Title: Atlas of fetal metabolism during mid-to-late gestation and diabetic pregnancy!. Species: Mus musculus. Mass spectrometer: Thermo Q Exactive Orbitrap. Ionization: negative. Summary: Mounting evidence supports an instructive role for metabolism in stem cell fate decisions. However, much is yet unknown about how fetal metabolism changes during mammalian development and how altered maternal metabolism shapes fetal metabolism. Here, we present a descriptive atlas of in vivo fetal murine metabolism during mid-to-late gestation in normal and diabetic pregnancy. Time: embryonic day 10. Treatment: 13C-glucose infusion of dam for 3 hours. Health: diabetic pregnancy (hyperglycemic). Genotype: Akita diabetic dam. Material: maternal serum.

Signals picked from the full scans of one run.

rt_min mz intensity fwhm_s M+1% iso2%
5.93 132.0649 4.1e4 26 - -
5.93 184.9330 3.9e4 146 - -
5.93 174.9531 3.2e4 51 - -
5.93 342.0412 3.2e4 19 - -
5.93 94.9689 3.1e4 98 - -
5.93 114.0412 2.8e4 13 - -
5.93 178.0164 2.6e4 41 - -
5.93 304.9797 2.4e4 20 - -
5.93 171.0760 2.3e4 70 - -
5.93 172.0452 2.1e4 16 - -
5.93 108.0277 1.9e4 22 - -
5.93 286.9691 1.6e4 16 - -
5.93 308.0562 1.6e4 29 - -
5.99 177.0390 2.4e5 29 8 9
5.99 170.9953 2.3e5 70 - -
5.99 304.0096 1.3e5 64 - -
5.99 336.8969 5.7e4 48 - -
5.99 160.0058 3.9e4 41 - -
5.99 155.0003 3.5e4 23 - -
5.99 411.0880 3.2e4 39 - -
5.99 331.0898 2.9e4 20 - -
5.99 406.9004 2.5e4 41 - -
5.99 361.0725 2.3e4 16 - -
5.99 402.0915 2.1e4 13 - -
5.99 227.0216 2.0e4 20 - -
5.99 333.9713 2.0e4 19 - -
5.99 193.0189 2.0e4 16 - -
5.99 208.9914 1.9e4 13 - -
5.99 302.0538 1.7e4 13 - -
5.99 351.9817 1.5e4 16 - -
5.99 116.0159 1.5e4 41 - -
5.99 529.0633 1.4e4 13 - -
5.99 236.0228 1.2e4 20 - -
5.99 162.0392 1.1e4 32 - -
6.04 202.0471 2.9e5 26 8 -
6.04 305.0101 2.3e5 23 - -
6.04 391.1528 2.2e5 23 17 -
6.04 183.0273 8.2e4 76 - -
6.04 334.1006 7.3e4 23 - -
6.04 242.0398 7.0e4 23 - -
